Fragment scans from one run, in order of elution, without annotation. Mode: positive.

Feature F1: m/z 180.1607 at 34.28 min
over 40%: [163.136	163.078	153.010	149.027	134.999	116.988	105.035]
10 to 40%: [167.059	167.024	166.989	166.006	163.042	139.021	138.994	125.005	123.046	121.067	120.983	120.084	119.087	107.072	98.977]
up to 10%: [165.041	163.004	161.098	151.047	148.079	145.068]

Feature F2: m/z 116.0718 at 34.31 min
over 40%: [116.072]
up to 10%: [100.077	100.038	99.047	98.072	97.070]

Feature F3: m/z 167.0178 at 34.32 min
over 40%: [153.010	134.999	116.988	111.022]
10 to 40%: [138.994	120.983	120.082	105.035]
up to 10%: [151.099	150.093	149.130	149.061	149.025	139.053	139.028	135.046	121.099	121.087	121.019	107.087	102.972	98.977]

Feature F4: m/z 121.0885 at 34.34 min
over 40%: [107.075	106.067	105.071]
10 to 40%: [121.090	105.034	103.056	102.092]
up to 10%: [119.088	118.066	115.018	114.029	104.051	102.056]

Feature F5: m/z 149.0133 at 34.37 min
over 40%: [132.104	131.051	105.035]
10 to 40%: [135.001	132.083	131.087	130.087	130.050	121.103	121.068	116.988	116.072	115.076	115.041	113.061	107.074	105.071	103.056	102.056	98.977]
up to 10%: [133.066	133.033	132.058	123.081	120.985	117.073	114.094	114.061]

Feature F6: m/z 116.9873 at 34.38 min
over 40%: [100.114]
10 to 40%: [115.058	100.077]
up to 10%: [101.057	99.048]

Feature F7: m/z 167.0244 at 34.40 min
over 40%: [153.010	134.999	111.022]
10 to 40%: [138.994	120.983	120.083	116.988	105.035]
up to 10%: [167.025	151.099	150.093	149.120	149.099	149.063	149.023	139.074	139.054	139.029	135.047	121.101	121.087	121.018	109.067	107.087	98.977]

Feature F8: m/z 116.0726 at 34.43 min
over 40%: [116.073]
up to 10%: [100.994	100.075	99.045	98.075]

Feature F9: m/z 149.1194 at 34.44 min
over 40%: [132.104	131.051	116.073	105.035]
10 to 40%: [135.000	133.067	132.082	132.058	131.087	121.104	121.030	117.063	116.988	115.078	115.040	113.062	107.085	105.071	103.056]
up to 10%: [138.993	133.033	131.020	130.088	123.082	121.068	117.092	104.059	98.980]

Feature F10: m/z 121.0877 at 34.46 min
over 40%: [121.086	107.075	106.068]
10 to 40%: [105.073	105.035	104.053	103.056	102.093]
up to 10%: [119.088	118.065	116.064	115.969	114.053	114.027	104.035	103.109	102.971	102.057	93.051]

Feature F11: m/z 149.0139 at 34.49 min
over 40%: [132.104	131.051	116.072	105.036]
10 to 40%: [134.999	133.066	132.080	132.057	131.090	130.092	130.054	121.103	121.067	116.988	115.076	115.042	113.062	105.071	103.056]
up to 10%: [138.994	131.025	122.099	121.029	117.074	114.093	113.027	107.076	102.058]

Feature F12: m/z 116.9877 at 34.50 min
over 40%: [100.113]
10 to 40%: [115.059	100.079]
up to 10%: [101.061	98.072	98.007]

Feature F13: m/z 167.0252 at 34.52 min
over 40%: [153.010	134.999	116.988	111.023]
10 to 40%: [138.994	120.983	120.083	105.035]
up to 10%: [167.025	151.099	150.094	149.119	149.061	149.023	139.075	139.053	139.029	135.046	121.101	121.086	121.019	109.067	107.088	102.972	98.976]

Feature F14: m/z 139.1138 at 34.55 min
over 40%: [139.114	121.042]
10 to 40%: [121.103]
up to 10%: [122.045]

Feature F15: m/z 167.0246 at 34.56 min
over 40%: [153.010	134.999	116.988	111.023]
10 to 40%: [138.994	135.046	120.983	120.083	105.035]
up to 10%: [167.028	151.100	150.095	149.132	149.098	149.061	149.024	139.053	139.029	121.102	121.086	121.019	109.066	107.087	103.008	102.971	98.977]

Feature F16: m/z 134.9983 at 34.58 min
over 40%: [109.013	107.051]
10 to 40%: [135.000	133.031	121.090	117.075	116.988	116.072	108.084	107.087	105.072	103.040	102.094]
up to 10%: [121.966	120.982	120.084	119.085	119.049	118.085	118.069	117.056	116.112	115.058	113.036	106.080	104.052	99.046	98.980]

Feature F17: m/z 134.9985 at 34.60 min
over 40%: [109.013	107.051]
10 to 40%: [135.000	133.030	121.969	121.091	117.074	116.988	116.073	108.084	107.088	106.068	105.071	103.041	102.093]
up to 10%: [120.982	120.083	119.087	118.068	116.109	115.056	108.053]

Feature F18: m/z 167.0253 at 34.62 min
over 40%: [153.010	134.999	111.023]
10 to 40%: [138.994	120.983	120.083	116.988	105.035]
up to 10%: [167.027	151.100	139.054	139.029	135.047	121.086	121.018]

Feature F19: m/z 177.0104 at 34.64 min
over 40%: [163.048	149.025	121.103]
10 to 40%: [167.027	162.962	161.085	159.083	158.965	143.073	131.088	129.057	115.077	111.046	107.087]
up to 10%: [166.957	164.049	159.118	150.029	145.038	144.950	144.069	141.094	135.118	131.004	117.072	116.073	112.992	100.960]

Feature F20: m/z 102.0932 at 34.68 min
over 40%: [102.093]
up to 10%: [100.077]

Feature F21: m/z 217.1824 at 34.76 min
over 40%: [111.119]
10 to 40%: [202.992	184.983	183.105	173.084	169.089	155.072	151.078	129.130	129.072	125.098]
up to 10%: [203.129	203.024	188.974	175.124	175.032	170.982	167.026	165.093	149.135	147.082	140.990	139.077	138.975	125.061	123.083	112.123	111.046]

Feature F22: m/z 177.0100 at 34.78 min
over 40%: [167.026	163.048	149.024]
10 to 40%: [162.961	161.085	159.083	143.073	131.087	129.058	121.104	115.078	111.046]
up to 10%: [177.009	164.049	158.965	150.030	148.947	145.075	145.037	144.068	141.095	131.004	127.078	117.073	116.072	112.993	107.087	100.960]

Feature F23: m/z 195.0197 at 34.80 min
over 40%: [195.020	167.026	149.015]
10 to 40%: [181.012	177.167	177.011	167.977	163.078	163.042	161.099	131.004]
up to 10%: [185.036	181.991	181.055	180.975	179.110	167.070	166.990	163.004	162.962	149.972	137.135	135.958	123.948	121.103	121.067	107.088	105.937]

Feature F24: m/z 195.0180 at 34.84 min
over 40%: [195.020	177.167	167.026	149.015]
10 to 40%: [181.012	177.010	167.976	166.989	163.077	163.043	161.099	131.004	121.103]
up to 10%: [185.036	181.991	180.974	179.110	167.071	163.004	162.962	149.971	137.134	135.119	123.948	121.066	107.087	105.936	98.977]

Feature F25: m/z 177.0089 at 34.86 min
over 40%: [167.027	163.048	149.024]
10 to 40%: [164.049	162.961	161.084	159.082	145.037	143.072	131.088	129.057	121.103	115.077	111.046	107.087]
up to 10%: [158.966	148.945	145.075	144.069	141.093	135.119	131.003	127.051	117.074	116.073	113.071	112.993	100.961]

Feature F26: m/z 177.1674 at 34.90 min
over 40%: [177.167	167.026	163.048	149.024	121.103]
10 to 40%: [164.050	162.961	161.084	159.081	143.073	135.120	131.088	131.004	129.057	117.072	115.077	111.046	107.087]
up to 10%: [158.966	148.946	145.077	145.036	144.069	141.093	127.052	112.993	109.103	100.960]

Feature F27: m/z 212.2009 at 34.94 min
over 40%: [195.125	195.020	177.167	167.025	133.088	121.103]
10 to 40%: [198.997	197.036	184.998	183.021	181.004	180.030	179.026	177.129	177.009	166.988	165.009	153.009	149.062	149.015	137.135	135.119	134.999	109.103	107.088	105.035]
up to 10%: [178.171	116.988]

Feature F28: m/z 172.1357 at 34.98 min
over 40%: [158.966	155.110	144.949	141.016	137.098	126.946	109.103]
10 to 40%: [162.961	157.969	155.142	153.130	153.010	141.093	140.953	139.114	138.993	137.134	135.000	128.947	125.097	123.082	119.088	116.987	114.093	112.968	111.081	107.088	96.965]

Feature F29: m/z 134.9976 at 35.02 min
over 40%: [109.012	107.051]
10 to 40%: [134.998	133.030	118.070	117.073	116.988	116.073	107.087	105.071	103.041]
up to 10%: [131.009	121.969	121.092	120.982	120.089	119.086	119.038	116.110	115.057	113.045	108.081	108.056	108.005	106.071	102.093	99.046	98.981]

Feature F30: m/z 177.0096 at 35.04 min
over 40%: [167.026	163.048	149.025	121.103]
10 to 40%: [162.962	161.085	159.082	158.966	144.068	143.073	135.118	131.088	129.057	115.078	111.046	107.088]
up to 10%: [166.957	164.050	145.076	145.039	141.094	131.004	127.052	117.072	116.074	113.071	112.993	109.103]

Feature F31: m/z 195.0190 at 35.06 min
over 40%: [195.020	177.167	167.026	149.015]
10 to 40%: [181.011	177.010	167.977	163.078	163.042	161.099	137.135	131.004	121.103	107.087]
up to 10%: [185.035	181.990	180.975	179.110	178.171	167.072	166.989	163.003	162.962	149.970	135.119	123.947	113.097	105.936]

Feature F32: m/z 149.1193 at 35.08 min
over 40%: [132.104	131.051	105.035]
10 to 40%: [134.997	131.086	121.102	121.068	116.073	115.078	115.040	114.094	107.075	105.071	103.056]
up to 10%: [133.088	133.066	132.053	130.088	130.053	123.085	122.099	121.030	120.984	117.069	116.989	114.060	113.061	98.978]

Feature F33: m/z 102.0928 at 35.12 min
over 40%: [102.130	102.093]
10 to 40%: [101.081]
up to 10%: [102.061	101.111]

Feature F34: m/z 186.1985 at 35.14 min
over 40%: [141.141	141.016	133.104	123.119	109.103	107.087]
10 to 40%: [186.197	172.979	169.125	159.027	158.963	155.157	154.967	151.115	129.141	115.124	111.083	109.067	105.072]
up to 10%: [173.120	169.091	155.111	155.032	140.952	134.107	123.082	123.006	114.095]

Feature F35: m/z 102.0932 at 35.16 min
over 40%: [102.129	102.093]
10 to 40%: [101.081]
up to 10%: [102.061]

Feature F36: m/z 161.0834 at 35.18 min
over 40%: [144.068	133.067	129.057	101.061]
10 to 40%: [151.050	143.108	143.087	130.054	127.037	117.072	116.073	115.077	111.046	105.072]
up to 10%: [147.962	147.043	144.112	134.069	133.104	133.035	129.129	129.092	129.033	128.064	127.077	125.098	119.089	115.056]

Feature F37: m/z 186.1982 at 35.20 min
over 40%: [151.114	141.016	133.104	123.119	109.103	107.088]
10 to 40%: [186.195	172.979	169.124	158.962	141.141	111.083	105.072]
up to 10%: [173.121	169.089	159.028	155.157	155.108	154.969	137.099	134.107	125.099	123.083	123.004	121.104	115.125	109.066	108.091]

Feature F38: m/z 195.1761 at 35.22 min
over 40%: [177.167]
10 to 40%: [167.977	167.026	149.015	137.135	121.103	107.087]
up to 10%: [195.177	185.036	181.991	181.011	179.110	178.171	177.010	166.989	163.079	163.043	162.962	161.099	149.972	139.114	135.119	131.004	125.098	113.098	109.103]

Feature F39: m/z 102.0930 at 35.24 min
over 40%: [102.129	102.093]
10 to 40%: [101.082]
up to 10%: [102.059	101.060]

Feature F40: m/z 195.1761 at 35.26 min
over 40%: [177.167	167.026]
10 to 40%: [167.977	163.078	163.043	161.099	149.014	137.135	121.103	107.088]
up to 10%: [195.176	185.036	181.991	181.012	180.974	179.110	178.170	177.011	166.989	162.963	149.972	135.119	131.004	125.098	123.948	113.098	109.103	105.937]

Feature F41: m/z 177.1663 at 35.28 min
over 40%: [177.167	167.027	163.048	149.025	129.057	121.103]
10 to 40%: [164.050	162.961	161.084	159.082	158.965	143.073	135.119	131.088	115.077	111.046	107.087	101.061]
up to 10%: [150.028	149.135	145.038	144.950	144.068	141.092	131.003	117.073	109.103	105.071]

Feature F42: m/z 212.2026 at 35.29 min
over 40%: [177.167	121.103]
10 to 40%: [195.126	195.020	179.027	167.026	137.135	135.119	133.089	109.103	107.087]
up to 10%: [198.997	197.035	183.020	181.006	178.171	177.128	177.010	167.086	166.989	153.009	149.135	149.062	149.015	139.114	122.107	113.098	111.023]

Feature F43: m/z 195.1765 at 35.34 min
over 40%: [177.167]
10 to 40%: [167.976	167.026	149.015	137.135	121.103	107.087]
up to 10%: [195.176	181.991	181.012	179.110	178.171	177.010	163.077	163.043	162.963	161.099	149.971	139.114	135.119	131.004	125.098	113.098	109.104]

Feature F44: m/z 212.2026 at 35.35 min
over 40%: [177.167	121.103]
10 to 40%: [195.125	195.020	167.025	137.135	135.119	133.088	109.103	107.087]
up to 10%: [198.997	183.021	181.006	180.029	179.027	178.171	177.126	177.010	166.990	165.009	153.009	149.135	149.063	149.015	139.113	125.098	122.107	113.098]

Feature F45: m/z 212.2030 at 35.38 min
over 40%: [177.167	121.103]
10 to 40%: [195.125	195.020	179.026	178.170	167.025	166.989	153.009	149.062	137.135	135.119	133.089	109.103	107.088]
up to 10%: [198.997	197.035	183.021	181.007	180.029	177.127	177.011	165.007	149.135	149.016	139.113	113.099	105.035]

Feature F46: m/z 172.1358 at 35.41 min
over 40%: [158.966	155.109	144.950	141.016	137.099	126.946	109.103]
10 to 40%: [162.960	159.025	157.968	154.128	153.130	153.092	153.010	141.094	140.953	139.114	135.000	125.098	119.088	116.988	114.093	113.062	112.969	111.082	109.067	107.088	96.964]

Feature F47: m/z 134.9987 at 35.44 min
over 40%: [109.013	107.051]
10 to 40%: [134.999	133.033	117.073	116.988	116.072	107.086	105.071	103.041	102.092]
up to 10%: [121.967	121.090	120.987	120.094	119.085	119.039	118.071	115.056	113.038	108.084	108.054	106.073	99.048]

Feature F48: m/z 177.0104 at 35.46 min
over 40%: [167.026	163.048	149.024]
10 to 40%: [164.049	162.963	161.083	159.083	145.037	144.068	143.073	131.087	129.056	121.104	115.077	111.047	107.087]
up to 10%: [166.956	158.967	150.029	148.947	145.076	141.093	135.120	131.003	127.052	121.030	117.074	112.993]

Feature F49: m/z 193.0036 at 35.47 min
over 40%: [179.026	161.032	160.963	119.051]
10 to 40%: [193.004	183.020	178.974	175.152	175.100	169.043	165.029	164.988	161.087	151.031	143.073	135.119	119.088	115.077	114.093	111.046	109.067]
up to 10%: [180.025	161.965	142.952	133.103	133.034	123.118	120.054]

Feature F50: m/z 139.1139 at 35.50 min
over 40%: [139.114	121.042]
10 to 40%: [121.103]
up to 10%: [122.045]

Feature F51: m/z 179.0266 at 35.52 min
over 40%: [179.027	165.011	163.079	105.035]
10 to 40%: [169.041	165.038	163.136	161.135	161.097	161.061	161.032	160.963	151.043	151.031	147.046	146.998	145.067	143.072	133.067	129.057	121.067	119.088	115.077	111.046]
up to 10%: [164.050	133.103	133.032	117.071]

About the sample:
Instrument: Bruker qTOF
Preparation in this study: 1 micromolar amino acid standard mix analysed on a Bruker HD qTOF.
Sample: material: amino acid standard mix, 1 micromolar; run type: standard
Dataset: amino acid standard
Tags: Amino acid standard
